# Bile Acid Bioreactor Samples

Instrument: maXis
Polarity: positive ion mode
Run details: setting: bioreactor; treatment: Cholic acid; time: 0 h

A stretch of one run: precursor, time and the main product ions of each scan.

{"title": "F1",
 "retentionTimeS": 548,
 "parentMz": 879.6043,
 "mz": [879.6006],
 "i": [1.000]}

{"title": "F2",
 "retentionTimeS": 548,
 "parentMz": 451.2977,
 "mz": [89.0626,95.0899,283.9874,311.2882,361.2312,451.2978],
 "i": [0.057,0.053,0.053,0.302,0.053,1.000]}

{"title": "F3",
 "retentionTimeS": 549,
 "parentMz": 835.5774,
 "mz": [311.2916,835.5747],
 "i": [0.006,1.000]}

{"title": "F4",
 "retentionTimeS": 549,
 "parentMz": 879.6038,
 "mz": [312.2977,879.6004],
 "i": [0.008,1.000]}

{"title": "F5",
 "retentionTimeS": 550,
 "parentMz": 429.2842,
 "mz": [127.0358,211.0549,311.2908,312.3045,427.3235,429.2880],
 "i": [0.247,0.320,0.584,0.273,0.260,1.000]}

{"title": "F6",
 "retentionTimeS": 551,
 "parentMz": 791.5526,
 "mz": [311.2941,791.5481],
 "i": [0.007,1.000]}

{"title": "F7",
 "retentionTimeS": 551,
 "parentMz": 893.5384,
 "mz": [500.8561,791.5641,835.4943,835.5737,836.5828,837.5914,838.5926,893.5255],
 "i": [0.033,0.039,0.034,1.000,0.459,0.084,0.058,0.147]}

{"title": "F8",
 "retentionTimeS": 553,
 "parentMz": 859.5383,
 "mz": [311.2936,312.3009,625.2059,791.5483,792.5519,793.5536],
 "i": [0.091,0.042,0.023,1.000,0.407,0.195]}

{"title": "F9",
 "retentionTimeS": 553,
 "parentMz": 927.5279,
 "mz": [140.0652,216.9270,570.7602,791.4656,791.5459,792.5542,793.5659],
 "i": [0.023,0.033,0.023,0.020,1.000,0.407,0.108]}

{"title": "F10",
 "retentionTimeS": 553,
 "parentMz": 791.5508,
 "mz": [791.5475],
 "i": [1.000]}

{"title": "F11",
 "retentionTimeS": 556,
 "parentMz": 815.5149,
 "mz": [311.2930,503.2528,703.4802,747.5244,748.5282,749.5413,750.4986,769.5034,770.5054,782.4561],
 "i": [0.103,0.041,0.050,1.000,0.488,0.120,0.044,0.043,0.041,0.044]}

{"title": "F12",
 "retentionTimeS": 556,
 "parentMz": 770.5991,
 "mz": [133.0810,177.1137,195.1203,298.2828,311.2943,312.2968,460.2289,703.4943,704.5052,770.6061],
 "i": [0.077,0.086,0.067,0.071,1.000,0.196,0.090,0.604,0.359,0.124]}

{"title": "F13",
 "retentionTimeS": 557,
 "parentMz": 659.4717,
 "mz": [659.4698],
 "i": [1.000]}

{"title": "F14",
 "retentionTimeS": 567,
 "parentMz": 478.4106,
 "mz": [158.9624,311.2920,312.2986],
 "i": [0.049,1.000,0.177]}

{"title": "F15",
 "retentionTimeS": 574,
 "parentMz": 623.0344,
 "mz": [331.9521,393.9719,413.9760,415.9702,455.9884,475.9912,477.9890,540.0070,558.0171,623.0319],
 "i": [0.120,0.252,0.140,0.176,0.239,0.184,0.365,0.992,0.305,1.000]}

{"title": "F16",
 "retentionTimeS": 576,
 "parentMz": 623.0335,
 "mz": [331.9525,393.9710,413.9763,415.9703,455.9885,475.9921,477.9873,540.0053,558.0163,623.0319],
 "i": [0.116,0.219,0.118,0.112,0.168,0.215,0.383,0.983,0.309,1.000]}

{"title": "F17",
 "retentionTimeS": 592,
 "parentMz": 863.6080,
 "mz": [133.0852,216.9238,245.0135,270.0015,287.8991,340.3239,482.2374,559.5154,560.5199,863.6036],
 "i": [0.013,0.011,0.014,0.011,0.010,0.022,0.013,0.044,0.013,1.000]}

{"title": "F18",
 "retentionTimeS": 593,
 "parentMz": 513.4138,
 "mz": [174.0555,513.4116],
 "i": [0.029,1.000]}

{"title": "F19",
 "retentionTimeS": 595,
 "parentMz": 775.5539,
 "mz": [133.0857,299.0775,353.1841,773.5248,775.5535],
 "i": [0.034,0.030,0.024,0.024,1.000]}

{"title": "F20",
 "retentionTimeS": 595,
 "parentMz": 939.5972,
 "mz": [750.4432,939.5978],
 "i": [0.041,1.000]}

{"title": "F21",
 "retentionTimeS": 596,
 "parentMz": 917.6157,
 "mz": [415.1736,416.1775,471.2330,527.2990,563.2281,581.2397,582.2394,619.2897,637.2950,675.3646],
 "i": [1.000,0.400,0.602,0.612,0.206,0.442,0.214,0.264,0.206,0.175]}

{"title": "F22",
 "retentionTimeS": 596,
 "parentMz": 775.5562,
 "mz": [174.0916,233.1728,277.0973,339.3173,389.2529,702.4639,775.5552],
 "i": [0.013,0.015,0.026,0.023,0.014,0.017,1.000]}

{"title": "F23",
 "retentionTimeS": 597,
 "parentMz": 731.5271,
 "mz": [213.1139,340.3165,374.0146,591.5248,731.5275],
 "i": [0.018,0.021,0.019,0.022,1.000]}

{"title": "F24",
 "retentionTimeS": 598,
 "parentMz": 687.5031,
 "mz": [375.2064,559.5126,687.4955],
 "i": [0.050,0.086,1.000]}

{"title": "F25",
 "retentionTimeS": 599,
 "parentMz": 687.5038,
 "mz": [289.1971,303.1945,308.1536,319.2258,340.3244,341.3381,578.4053,687.5009],
 "i": [0.010,0.010,0.016,0.011,0.011,0.010,0.009,1.000]}

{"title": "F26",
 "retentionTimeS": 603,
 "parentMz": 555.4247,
 "mz": [315.0547,555.4225],
 "i": [0.044,1.000]}

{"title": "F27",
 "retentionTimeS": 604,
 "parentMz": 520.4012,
 "mz": [149.0974,190.1228,191.1088,208.1309,250.1439,251.1439,278.1405,296.1411,408.2695,520.4019],
 "i": [0.217,0.084,0.319,0.093,1.000,0.136,0.145,0.123,0.088,0.090]}

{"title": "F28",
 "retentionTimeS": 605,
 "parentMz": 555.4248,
 "mz": [243.1339,443.1245,552.6430,555.4218],
 "i": [0.055,0.053,0.074,1.000]}

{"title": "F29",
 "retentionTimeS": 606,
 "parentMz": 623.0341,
 "mz": [393.9706,413.9747,415.9748,455.9879,475.9942,477.9900,540.0051,541.0076,558.0153,623.0324],
 "i": [0.170,0.155,0.141,0.162,0.222,0.419,1.000,0.119,0.340,0.994]}

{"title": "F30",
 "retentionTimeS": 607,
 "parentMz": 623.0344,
 "mz": [393.9696,413.9781,415.9707,455.9886,475.9937,477.9891,540.0058,541.0097,558.0164,623.0317],
 "i": [0.178,0.136,0.137,0.176,0.196,0.322,1.000,0.123,0.305,0.906]}

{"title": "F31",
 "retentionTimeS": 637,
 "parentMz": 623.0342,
 "mz": [393.9712,413.9786,415.9706,455.9873,475.9937,477.9891,540.0059,541.0106,558.0169,623.0316],
 "i": [0.177,0.112,0.104,0.167,0.178,0.389,0.876,0.116,0.274,1.000]}

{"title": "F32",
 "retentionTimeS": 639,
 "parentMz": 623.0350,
 "mz": [331.9523,393.9707,415.9720,455.9888,475.9929,477.9898,540.0068,541.0109,558.0175,623.0312],
 "i": [0.098,0.155,0.120,0.160,0.181,0.333,0.907,0.093,0.280,1.000]}

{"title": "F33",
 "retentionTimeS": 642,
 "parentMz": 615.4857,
 "mz": [127.9854,177.0887,193.1200,213.0734,241.0689,268.9247,309.2054,337.2302,470.3557],
 "i": [0.056,1.000,0.298,0.081,0.075,0.070,0.057,0.133,0.097]}

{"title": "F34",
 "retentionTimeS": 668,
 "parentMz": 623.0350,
 "mz": [331.9532,393.9704,413.9756,415.9749,455.9882,475.9981,477.9893,540.0070,558.0187,623.0334],
 "i": [0.126,0.179,0.109,0.146,0.214,0.193,0.348,1.000,0.228,0.999]}

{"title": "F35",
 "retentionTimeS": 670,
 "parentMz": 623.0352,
 "mz": [393.9702,413.9768,415.9716,455.9879,475.9922,477.9902,540.0060,541.0074,558.0154,623.0330],
 "i": [0.208,0.125,0.116,0.183,0.214,0.381,0.959,0.106,0.306,1.000]}

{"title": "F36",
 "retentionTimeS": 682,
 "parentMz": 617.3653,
 "mz": [219.1789,220.1848,259.1734,477.9860,615.4439,615.5795],
 "i": [0.747,0.216,0.198,0.179,0.201,1.000]}

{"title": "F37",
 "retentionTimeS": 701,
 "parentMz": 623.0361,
 "mz": [393.9722,395.9631,415.9725,455.9856,475.9921,477.9851,540.0062,541.0016,558.0148,623.0319],
 "i": [0.176,0.139,0.138,0.215,0.247,0.490,1.000,0.179,0.426,0.747]}

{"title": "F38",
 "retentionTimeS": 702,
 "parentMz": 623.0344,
 "mz": [331.9540,393.9724,413.9790,415.9715,475.9882,477.9902,540.0054,541.0102,558.0219,623.0333],
 "i": [0.241,0.309,0.223,0.268,0.507,0.435,1.000,0.216,0.259,0.933]}

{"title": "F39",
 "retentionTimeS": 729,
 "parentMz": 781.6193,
 "mz": [269.0865,284.2636,306.8938,781.6168],
 "i": [0.054,0.076,0.053,1.000]}

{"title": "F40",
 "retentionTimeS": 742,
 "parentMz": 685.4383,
 "mz": [216.9189,683.4266,685.4338],
 "i": [0.027,0.025,1.000]}

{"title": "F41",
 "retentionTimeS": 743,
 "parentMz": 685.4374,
 "mz": [226.9518,685.4363],
 "i": [0.020,1.000]}

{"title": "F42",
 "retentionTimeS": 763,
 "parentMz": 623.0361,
 "mz": [226.9508,328.9430,391.9865,413.9992,415.9627,478.9850,540.0133,541.0242,558.0131,623.0356],
 "i": [0.498,0.192,0.186,0.198,0.229,0.214,0.557,0.232,0.223,1.000]}

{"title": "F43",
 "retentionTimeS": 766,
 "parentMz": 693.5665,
 "mz": [158.9687,216.9263,226.9561,352.8969,693.5597],
 "i": [0.044,0.046,0.053,0.037,1.000]}

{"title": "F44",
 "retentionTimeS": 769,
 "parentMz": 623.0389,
 "mz": [176.0672,393.9662,455.9796,458.0012,508.1045,540.0048,623.0402],
 "i": [0.382,0.406,0.357,0.388,0.485,1.000,0.987]}

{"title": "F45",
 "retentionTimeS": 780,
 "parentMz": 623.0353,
 "mz": [158.9649,176.0658,203.0558,217.0229,226.9515,393.9648,453.2250,540.0029,558.0097,558.0398],
 "i": [0.518,0.387,0.333,0.324,0.666,0.401,0.293,1.000,0.288,0.405]}

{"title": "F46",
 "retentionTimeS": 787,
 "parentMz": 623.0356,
 "mz": [216.9251,248.8670,287.9455,413.9834,415.9782,475.9830,477.9876,496.0033,540.0063,558.0339],
 "i": [0.266,0.239,0.232,0.250,0.313,0.263,1.000,0.242,0.840,0.263]}

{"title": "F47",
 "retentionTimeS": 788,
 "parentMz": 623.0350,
 "mz": [331.9544,353.9541,393.9742,415.9698,455.9921,476.0021,477.9898,540.0043,558.0142,623.0361],
 "i": [0.136,0.127,0.237,0.222,0.132,0.123,0.194,1.000,0.203,0.660]}

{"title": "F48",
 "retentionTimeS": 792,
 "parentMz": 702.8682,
 "mz": [90.9772,158.9646,226.9515,227.9545,294.9382,362.9278,430.9172],
 "i": [0.035,0.155,1.000,0.040,0.091,0.185,0.080]}

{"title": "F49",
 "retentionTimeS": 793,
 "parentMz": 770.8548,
 "mz": [90.9807,158.9677,226.9524,227.9566,294.9365,362.9263,363.9294,430.9145,498.9063,634.8830],
 "i": [0.035,0.099,1.000,0.026,0.105,0.408,0.048,0.266,0.040,0.037]}

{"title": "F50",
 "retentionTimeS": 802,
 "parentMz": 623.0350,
 "mz": [331.9550,351.9573,393.9685,455.9861,475.9955,477.9909,540.0071,541.0125,558.0163,623.0327],
 "i": [0.121,0.118,0.180,0.202,0.241,0.462,1.000,0.140,0.314,0.870]}

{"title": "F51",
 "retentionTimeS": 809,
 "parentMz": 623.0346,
 "mz": [331.9543,393.9698,415.9730,455.9874,475.9929,477.9889,540.0062,541.0098,558.0154,623.0323],
 "i": [0.128,0.190,0.180,0.213,0.260,0.452,1.000,0.126,0.324,0.906]}

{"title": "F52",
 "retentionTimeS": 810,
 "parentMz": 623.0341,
 "mz": [393.9697,413.9764,415.9738,455.9882,475.9924,477.9881,540.0060,541.0073,558.0157,623.0312],
 "i": [0.241,0.165,0.174,0.214,0.211,0.342,0.926,0.117,0.361,1.000]}

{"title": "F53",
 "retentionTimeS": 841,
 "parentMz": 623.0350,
 "mz": [393.9706,413.9781,415.9707,455.9846,475.9922,477.9883,540.0039,541.0089,558.0159,623.0284],
 "i": [0.214,0.131,0.107,0.188,0.208,0.379,0.961,0.114,0.295,1.000]}
